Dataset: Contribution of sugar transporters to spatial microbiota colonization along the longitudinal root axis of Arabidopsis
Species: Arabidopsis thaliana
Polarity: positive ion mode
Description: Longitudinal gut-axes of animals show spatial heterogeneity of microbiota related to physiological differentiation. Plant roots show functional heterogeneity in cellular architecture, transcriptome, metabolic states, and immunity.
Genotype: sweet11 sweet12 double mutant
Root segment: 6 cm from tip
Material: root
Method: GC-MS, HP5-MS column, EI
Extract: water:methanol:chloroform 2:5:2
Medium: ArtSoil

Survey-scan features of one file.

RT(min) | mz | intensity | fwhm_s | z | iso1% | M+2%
14.80 | 151.1 | 1.8e3 | 2 | - | - | -
14.80 | 228.1 | 5.6e3 | 2 | - | - | -
14.80 | 86.0 | 4.3e3 | 2 | - | - | -
14.80 | 434.3 | 3.9e3 | 2 | - | - | -
14.80 | 140.0 | 3.8e3 | 2 | - | - | -
14.80 | 155.0 | 3.6e3 | 3 | - | - | -
14.80 | 435.2 | 2.0e3 | 2 | 1 | 41 | -
14.80 | 330.1 | 1.7e3 | 2 | - | - | -
14.81 | 188.0 | 7.3e3 | 2 | - | - | -
14.81 | 329.1 | 3.3e3 | 2 | - | - | -
14.81 | 273.1 | 2.9e3 | 2 | - | - | -
14.81 | 146.0 | 2.7e3 | 3 | - | - | -
14.81 | 313.2 | 1.6e3 | 2 | - | - | -
14.81 | 272.1 | 1.5e3 | 2 | - | - | -
14.81 | 518.3 | 4.3e3 | 2 | 1 | 47 | -
14.81 | 428.2 | 2.5e3 | 2 | - | - | -
14.81 | 403.1 | 2.0e3 | 2 | 1 | 35 | -
14.81 | 520.2 | 1.3e3 | 2 | 1 | 36 | -
14.82 | 303.1 | 1.9e3 | 3 | - | - | -
14.82 | 154.1 | 9.2e3 | 3 | - | - | -
14.82 | 254.1 | 3.7e3 | 2 | - | - | -
14.83 | 110.0 | 2.0e3 | 2 | - | - | -
14.86 | 389.1 | 1.5e3 | 2 | - | - | -
14.88 | 299.2 | 8.7e3 | 2 | - | - | -
14.88 | 132.0 | 3.9e3 | 2 | - | - | -
14.88 | 145.0 | 2.5e3 | 4 | - | - | -
14.90 | 293.1 | 3.5e3 | 2 | - | - | -
14.90 | 210.1 | 2.5e3 | 2 | - | - | -
14.90 | 324.1 | 1.9e3 | 2 | 1 | 36 | -
14.90 | 242.0 | 2.0e3 | 2 | - | - | -
14.90 | 247.0 | 1.8e3 | 2 | - | - | -
14.90 | 279.1 | 1.8e3 | 2 | - | - | -
14.90 | 228.1 | 1.6e3 | 2 | - | - | -
14.90 | 294.1 | 1.6e3 | 2 | - | - | -
14.90 | 99.0 | 1.5e3 | 6 | - | - | -
14.90 | 277.1 | 8.8e3 | 2 | - | - | -
14.90 | 130.0 | 6.0e3 | 3 | - | - | -
14.90 | 101.0 | 4.5e3 | 2 | - | - | -
14.90 | 177.0 | 3.8e3 | 2 | - | - | -
14.90 | 172.1 | 3.4e3 | 2 | - | - | -
14.90 | 246.1 | 2.2e3 | 2 | - | - | -
14.90 | 232.1 | 2.1e3 | 2 | - | - | -
14.90 | 269.1 | 2.0e3 | 3 | - | - | -
14.90 | 113.0 | 1.6e3 | 3 | - | - | -
14.90 | 275.1 | 1.5e3 | 2 | - | - | -
14.91 | 233.1 | 1.0e4 | 2 | - | - | -
14.91 | 89.0 | 1.0e4 | 2 | 1 | 13 | -
14.91 | 307.1 | 9.9e3 | 2 | 1 | 33 | 20
14.91 | 191.1 | 9.4e3 | 2 | 1 | 21 | 15
14.91 | 201.1 | 8.2e3 | 2 | - | - | -
14.91 | 305.1 | 7.7e3 | 2 | - | - | -
14.91 | 235.1 | 6.9e3 | 2 | 1 | 19 | 13
14.91 | 231.1 | 5.6e3 | 2 | - | - | -
14.91 | 190.1 | 5.1e3 | 2 | - | - | -
14.91 | 221.0 | 4.7e3 | 2 | 1 | 27 | 24
14.91 | 163.0 | 4.3e3 | 2 | - | - | -
14.91 | 234.0 | 4.2e3 | 2 | - | - | -
14.91 | 72.1 | 4.1e3 | 3 | - | - | -
14.91 | 143.0 | 3.9e3 | 3 | - | - | -
14.91 | 278.1 | 3.5e3 | 2 | - | - | -
14.91 | 306.1 | 3.4e3 | 2 | - | - | -
14.91 | 175.0 | 3.0e3 | 2 | - | - | -
14.91 | 169.0 | 3.0e3 | 2 | - | - | -
14.91 | 186.0 | 2.9e3 | 2 | - | - | -
14.91 | 274.1 | 2.8e3 | 2 | - | - | -
14.91 | 337.1 | 2.5e3 | 2 | 1 | 30 | 19
14.91 | 243.0 | 2.4e3 | 4 | - | - | -
14.91 | 244.1 | 2.3e3 | 2 | - | - | -
14.91 | 273.1 | 2.2e3 | 2 | - | - | -
14.91 | 173.0 | 2.2e3 | 2 | - | - | -
14.91 | 270.0 | 1.9e3 | 2 | - | - | -
14.91 | 188.0 | 1.7e3 | 4 | - | - | -
14.91 | 215.1 | 1.7e3 | 2 | - | - | -
14.91 | 344.1 | 1.6e3 | 2 | - | - | -
14.91 | 88.0 | 1.4e3 | 2 | - | - | -
14.91 | 187.0 | 1.3e3 | 2 | - | - | -
14.91 | 131.0 | 9.3e3 | 4 | - | - | -
14.91 | 291.1 | 8.7e3 | 2 | 1 | 31 | -
14.91 | 230.1 | 6.8e3 | 2 | - | - | -
14.91 | 268.1 | 3.8e3 | 3 | - | - | -
14.91 | 203.1 | 3.3e3 | 3 | - | - | -
14.91 | 214.0 | 3.3e3 | 2 | - | - | -
14.91 | 376.1 | 2.9e3 | 2 | 1 | 35 | 17
14.91 | 300.1 | 2.7e3 | 4 | 1 | 34 | -
14.91 | 102.0 | 2.6e3 | 2 | - | - | -
14.91 | 135.0 | 2.6e3 | 2 | - | - | -
14.91 | 83.0 | 2.4e3 | 3 | - | - | -
14.91 | 216.1 | 2.2e3 | 2 | - | - | -
14.91 | 332.1 | 1.6e3 | 2 | - | - | -
14.91 | 342.1 | 1.6e3 | 1 | - | - | -
14.91 | 259.0 | 1.5e3 | 2 | - | - | -
14.91 | 142.0 | 1.5e3 | 3 | - | - | -
14.91 | 116.0 | 2.3e3 | 3 | - | - | -
14.91 | 245.1 | 2.2e3 | 3 | - | - | -
14.91 | 302.1 | 1.8e3 | 2 | - | - | -
14.91 | 365.1 | 1.6e3 | 2 | 1 | 34 | -
14.93 | 202.1 | 7.2e3 | 2 | - | - | -
14.93 | 328.1 | 4.0e3 | 2 | 1 | 25 | -
14.94 | 282.1 | 1.5e3 | 2 | - | - | -
14.95 | 280.1 | 9.7e3 | 2 | - | - | -
